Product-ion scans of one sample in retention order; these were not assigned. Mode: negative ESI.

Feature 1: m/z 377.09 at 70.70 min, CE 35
341.17|100
359.12|24
358.24|14
293.09|13
333.32|10
215.02|10
161.13|9
343.23|6
331.23|6
223.31|5
332.30|5
339.16|4
297.18|4
326.96|3
197.02|2
179.07|2

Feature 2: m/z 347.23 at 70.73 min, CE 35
329.21|100
285.31|18
269.17|13
311.20|9
313.30|2
303.12|2

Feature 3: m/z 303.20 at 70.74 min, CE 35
285.30|100
287.23|3

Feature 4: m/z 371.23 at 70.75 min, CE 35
353.26|100
335.25|13
325.26|9
327.15|8
285.38|4
311.21|4
355.26|3
354.51|3
337.17|3
200.91|3
225.19|3
329.41|3
339.24|3
299.27|3
277.33|2
297.63|2
187.13|2

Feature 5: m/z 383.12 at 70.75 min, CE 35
341.24|100
323.20|43
365.30|18
339.33|16
347.06|12
337.13|10
255.02|9
321.29|8
293.12|6
289.23|6
345.17|5
364.03|3
287.27|3
178.90|3
355.02|3
237.30|3
325.41|2
356.87|2
127.89|2

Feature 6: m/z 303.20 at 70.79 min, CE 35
285.24|100
287.29|5

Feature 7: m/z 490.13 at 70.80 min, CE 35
454.27|100
472.07|8
443.98|7
452.25|7
444.65|5
432.06|5
430.91|4
447.91|3
446.34|3
460.06|3
445.46|2

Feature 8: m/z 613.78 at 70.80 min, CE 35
595.59|100
567.37|64
591.04|36
577.70|28
555.98|25
568.22|21
569.32|20
596.51|16
283.48|16
528.48|16
499.35|14
342.82|13
388.09|11
598.29|11
546.08|10
360.39|10
456.07|10
566.47|9
540.66|8
578.38|8
454.03|7
517.23|7
549.45|7
523.18|6
271.17|6
311.10|6
299.10|6
211.11|6

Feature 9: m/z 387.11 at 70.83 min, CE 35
341.18|100
369.37|13
351.26|7
368.45|4
343.40|3
371.23|2

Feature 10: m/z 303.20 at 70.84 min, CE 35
285.25|100
287.24|5

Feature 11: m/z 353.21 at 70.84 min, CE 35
335.42|100
337.35|20
259.22|16
307.16|8
317.22|7
293.28|7
306.00|4
271.28|3
309.42|3
185.08|2
241.20|2

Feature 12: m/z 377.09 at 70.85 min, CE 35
341.24|100
359.23|36
358.28|18
331.07|18
215.06|17
293.04|12
343.51|8
318.28|6
305.23|6
312.84|5
188.31|4
332.52|4
377.39|3
141.04|3
155.03|3
361.25|3
297.27|2
281.02|2
253.07|2
296.10|2
334.16|2
362.81|2

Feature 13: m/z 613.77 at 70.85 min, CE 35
567.33|100
527.65|89
508.79|83
517.90|78
595.06|72
570.32|64
498.50|60
595.73|52
613.77|50
341.41|50
282.95|49
552.50|48
568.48|46
524.08|45
220.82|45
563.47|40
473.11|39
604.43|33
540.78|33
495.57|24
399.37|23
227.17|23
525.33|22
578.08|21
456.08|17
446.25|17
416.24|15
457.23|12

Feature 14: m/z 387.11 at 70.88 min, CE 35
341.12|100
369.25|12
343.29|4
351.34|3
371.31|3

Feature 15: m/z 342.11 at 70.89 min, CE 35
323.33|100
179.02|70
324.34|63
325.37|60
297.47|40
180.00|36
280.81|22
162.08|21
113.09|20
199.03|20
298.39|19
119.06|16
326.34|14
279.14|13
113.93|10
296.35|9
143.97|8
278.16|7
183.18|7
130.90|7
305.36|6
221.77|6
225.25|6
200.14|5
184.17|5
248.06|3
257.65|3
228.53|3

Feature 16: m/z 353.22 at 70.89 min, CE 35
335.32|100
337.30|18
307.24|8
309.27|8
317.20|6
257.30|5
259.17|4
136.84|3
325.41|3
319.34|2
182.92|2
265.14|2
281.68|2

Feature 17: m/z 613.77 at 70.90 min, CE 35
570.07|100
411.27|52
594.96|34
485.21|30
567.28|29
555.97|24
554.24|19
550.42|18
578.37|18
221.78|17
526.13|17
539.40|16
499.01|16
375.34|11
538.03|10
530.37|9
596.15|9
568.30|8
228.09|8
293.10|7
341.20|7
317.11|6
454.18|6
443.52|5

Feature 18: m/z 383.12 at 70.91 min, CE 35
341.21|100
323.18|34
339.39|21
365.30|20
336.85|12
364.23|4
300.87|4
347.30|3
241.11|3
347.97|3
293.20|2
213.21|2
299.02|2
245.08|2
128.83|2

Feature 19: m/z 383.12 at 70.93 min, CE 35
341.23|100
323.19|28
365.28|23
339.40|6
337.20|5
325.39|3
364.51|3
338.59|3
281.21|3
347.30|3
160.93|3
310.66|3
262.97|2

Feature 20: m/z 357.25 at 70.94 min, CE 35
339.27|100
341.23|16
323.25|13
285.19|8
313.49|7
315.36|7
297.25|6
311.29|5
321.26|4
251.23|3
310.54|3
283.25|2
229.06|2
199.12|2
171.09|2

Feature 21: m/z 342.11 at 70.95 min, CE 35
323.35|100
324.31|100
180.04|53
298.25|46
325.39|40
179.08|14
326.08|12
297.24|12
113.11|11
170.95|9
129.92|8
310.27|8
113.90|7
295.61|7
144.05|6
254.05|6
100.98|5
309.42|5
305.20|4
204.20|4
162.12|4
199.11|4
233.94|4
214.25|3
183.15|3
257.23|3
296.26|3
149.01|3

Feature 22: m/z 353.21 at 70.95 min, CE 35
335.24|100
337.28|21
309.20|10
259.16|9
265.17|4
291.46|4
169.24|3
257.27|3
293.64|2
255.30|2

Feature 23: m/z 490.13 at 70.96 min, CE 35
454.32|100
472.14|10
443.58|7
358.32|5
275.00|4
452.36|3
445.32|3
455.16|3
418.21|2
402.01|2
446.11|2
444.36|2

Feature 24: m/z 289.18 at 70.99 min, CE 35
271.20|100
227.22|2
273.20|2

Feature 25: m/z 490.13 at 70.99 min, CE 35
454.18|100
444.22|8
471.57|5
445.76|4
436.39|4
443.44|4
472.39|4
427.60|4
452.14|4
429.57|3
453.08|3
328.15|3
438.03|2

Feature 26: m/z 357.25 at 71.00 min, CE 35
339.36|100
341.25|15
313.17|7
323.37|7
310.89|6
229.15|4
255.13|3
271.44|3
213.05|3
299.46|3
263.26|2

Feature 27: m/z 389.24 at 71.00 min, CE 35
371.31|100
343.23|34
353.33|26
289.14|19
321.13|17
341.06|16
275.25|15
335.48|14
331.18|14
345.08|14
191.11|12
303.04|10
219.01|8
261.10|8
255.15|8
247.06|8
339.35|8
328.73|7
343.87|6
285.20|6
163.10|6
332.84|6
213.43|5
382.01|5
259.13|5
267.24|5
307.15|5
359.23|4

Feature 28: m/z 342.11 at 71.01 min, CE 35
323.31|100
324.32|39
179.99|33
325.42|24
298.53|15
178.89|15
296.13|14
297.33|12
279.40|10
114.03|10
143.02|9
281.32|9
305.79|8
118.78|7
326.58|7
184.65|6
200.00|6
112.93|5
148.76|5
161.20|5
307.21|4
133.09|4
283.95|4
224.43|4
255.45|3
269.65|3
146.00|3
295.00|3

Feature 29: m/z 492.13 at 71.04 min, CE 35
456.31|100
454.23|44
455.36|27
473.36|8
457.41|7
474.20|6
446.25|5
445.55|5
404.05|4
429.17|2
462.60|2

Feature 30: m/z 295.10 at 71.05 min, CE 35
277.16|100
161.02|73
279.25|55
112.97|50
143.08|45
266.37|37
235.27|35
114.68|34
249.05|34
267.46|32
126.72|28
175.07|26
251.19|24
210.18|20
260.01|18
265.49|17
208.94|16
264.64|15
156.84|15
239.31|15
231.12|14
100.91|14
259.12|14
183.22|12
111.11|12
185.16|12
162.96|11
223.19|11

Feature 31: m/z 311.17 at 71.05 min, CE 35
183.05|100
293.14|99
267.68|27
311.34|26
184.00|21
249.26|18
266.72|15
197.02|11
283.01|11
243.27|10
211.74|9
181.03|9
237.14|8
197.90|6
295.46|5
239.25|5
247.35|5
198.89|4
261.56|4
269.19|4
98.64|4
253.09|4
296.32|3
265.30|3
217.36|3
263.10|3
248.29|2
193.26|2

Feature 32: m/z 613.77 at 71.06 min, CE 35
595.56|100
489.72|49
270.94|46
568.48|44
604.59|39
373.25|35
584.60|27
467.31|25
241.08|23
578.26|22
553.41|21
569.71|21
469.20|19
374.28|18
253.98|18
484.75|17
431.58|15
596.21|15
475.43|15
526.01|13
330.10|12
549.76|12
397.33|10
444.49|10
482.30|10
525.31|9
449.90|8
471.36|8

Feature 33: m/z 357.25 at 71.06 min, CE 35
339.26|100
323.15|13
341.22|12
299.05|7
311.09|6
321.19|5
227.28|5
313.32|4
315.21|4
229.17|4
268.10|3
267.08|3
184.94|3
321.83|2
273.02|2
263.48|2

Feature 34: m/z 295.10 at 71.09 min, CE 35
277.17|100
251.19|50
160.98|21
175.06|18
112.97|15
235.07|15
279.02|14
231.00|12
258.79|11
197.47|10
249.26|10
223.35|8
100.82|8
163.01|7
156.92|7
126.97|7
229.28|7
234.21|7
145.03|6
84.69|6
123.09|5
258.03|5
187.07|5
253.03|5
250.25|5
276.23|4
237.54|4
108.87|4

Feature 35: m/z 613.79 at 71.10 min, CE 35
566.98|100
553.63|90
595.68|71
578.07|70
568.01|61
568.96|53
560.78|46
575.95|45
542.20|39
507.03|36
452.44|33
385.68|32
555.23|30
540.96|29
529.25|26
570.34|23
540.09|22
267.74|22
375.34|20
538.90|20
398.06|18
400.29|18
559.59|16
593.64|16
521.20|15
548.85|15
538.14|15
585.76|15

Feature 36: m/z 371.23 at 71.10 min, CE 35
353.30|100
335.14|10
327.26|9
336.11|6
325.31|5
311.53|5
309.34|5
277.25|4
293.37|3
201.28|3
299.23|3
281.26|3
340.94|2
180.89|2

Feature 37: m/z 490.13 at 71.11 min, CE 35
456.32|100
454.24|46
455.26|20
446.44|9
448.31|9
445.42|8
474.29|4
477.11|4
447.24|4
345.18|3
413.37|3
401.59|2
312.27|2

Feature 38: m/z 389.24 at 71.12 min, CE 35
371.21|100
343.19|19
357.51|17
317.11|16
372.21|15
275.12|14
346.23|12
185.22|12
193.05|11
353.47|10
328.97|8
309.57|8
283.29|8
321.17|7
342.47|7
187.24|7
334.86|7
302.30|7
289.48|6
261.19|6
313.50|6
287.16|6
292.95|6
228.05|6
339.37|6
375.21|6
345.18|5
230.93|5

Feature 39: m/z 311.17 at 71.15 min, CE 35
293.30|100
183.06|86
267.11|29
249.20|20
311.27|16
274.99|16
184.11|15
197.05|10
239.12|8
251.16|7
294.73|6
185.12|5
253.00|5
169.99|5
98.72|5
265.18|5
247.14|4
296.12|3
268.23|3
223.27|3
192.38|2
220.89|2
282.82|2
211.89|2
234.87|2
269.21|2
233.03|2

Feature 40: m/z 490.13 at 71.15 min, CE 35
456.27|100
454.31|35
445.44|12
455.34|7
345.08|6
447.60|4
334.29|4
457.18|3
446.51|3
323.41|3
475.26|3
423.42|2
474.28|2
393.86|2

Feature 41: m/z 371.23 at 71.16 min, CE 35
353.35|100
335.47|12
311.23|7
327.27|6
313.10|5
355.21|5
325.35|4
356.26|4
301.13|4
235.36|3
339.23|3
299.26|3
303.22|3
283.11|3
309.16|3
206.96|3
343.29|2
340.83|2
371.01|2
149.11|2

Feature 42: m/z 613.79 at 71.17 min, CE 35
569.76|100
577.19|71
567.09|66
596.16|58
595.31|55
515.10|41
495.46|40
597.16|37
576.14|37
535.32|34
568.00|31
484.78|25
597.76|24
494.37|22
517.67|18
368.08|17
528.97|15
282.01|15
613.64|15
443.33|14
405.65|12
547.10|12
240.74|12
317.11|12
553.37|11
309.51|11
540.19|10
581.50|10

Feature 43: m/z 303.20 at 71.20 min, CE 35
285.22|100
287.36|3

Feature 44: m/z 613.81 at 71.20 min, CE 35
568.55|100
567.06|87
553.32|83
549.53|69
595.39|50
391.62|48
569.45|46
341.22|46
552.30|46
570.42|44
557.18|36
325.13|33
438.62|29
249.22|28
487.00|27
384.55|26
271.44|25
613.99|24
596.07|24
530.02|24
465.01|23
536.37|15
590.00|14
241.39|14
550.61|14
255.52|12
575.27|11

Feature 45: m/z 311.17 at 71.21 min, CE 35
182.96|100
293.26|56
311.38|25
251.11|19
292.51|19
267.15|17
184.08|15
249.35|15
265.05|13
282.91|9
197.04|8
275.27|6
243.15|6
170.00|5
269.38|5
261.16|5
266.08|5
111.87|4
227.20|4
247.43|4
295.35|4
223.11|3
274.25|3
179.30|3
125.10|3
293.96|3
148.97|2
198.19|2

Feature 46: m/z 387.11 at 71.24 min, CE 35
341.15|100
369.33|13
273.28|3
368.52|3
359.20|2

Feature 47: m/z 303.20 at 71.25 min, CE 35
285.32|100
287.23|3

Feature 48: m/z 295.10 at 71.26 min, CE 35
251.12|100
277.19|92
160.84|83
142.92|50
113.01|48
132.58|37
279.21|32
100.93|29
252.39|29
230.99|22
235.10|22
259.13|22
98.94|20
114.90|18
162.87|18
205.10|17
151.13|17
127.07|14
259.89|14
138.96|14
253.12|13
198.99|12
253.79|11
223.01|9
157.00|9
137.10|9
267.39|8
211.24|8

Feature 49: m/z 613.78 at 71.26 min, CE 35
571.85|100
569.64|96
470.79|73
567.22|69
271.06|53
220.81|47
548.54|31
575.75|30
552.07|30
529.07|28
530.94|26
394.39|25
568.31|25
523.07|23
561.05|23
459.00|21
318.87|20
520.08|17
596.58|17
341.52|16
614.17|14
478.44|14
441.15|13
484.99|12
515.17|12
549.68|12
487.03|11
455.27|11

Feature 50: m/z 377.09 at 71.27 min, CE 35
341.28|100
359.13|32
214.96|11
358.26|11
333.13|11
293.11|11
331.26|4
183.32|4
161.19|3
313.09|3
304.96|3
281.48|3
375.23|3
348.87|3
323.24|3
164.16|3
199.33|3
289.13|2
308.89|2
178.98|2

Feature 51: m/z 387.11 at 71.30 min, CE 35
341.16|100
369.26|12
273.30|5
368.49|3
351.47|3
371.12|3

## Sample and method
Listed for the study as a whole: food metagenome, blank sample
MS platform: LTQ-FT (Thermo Fisher Scientific)
Run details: organism: food metagenome; food: Lactic acid bacteria beverages
Project: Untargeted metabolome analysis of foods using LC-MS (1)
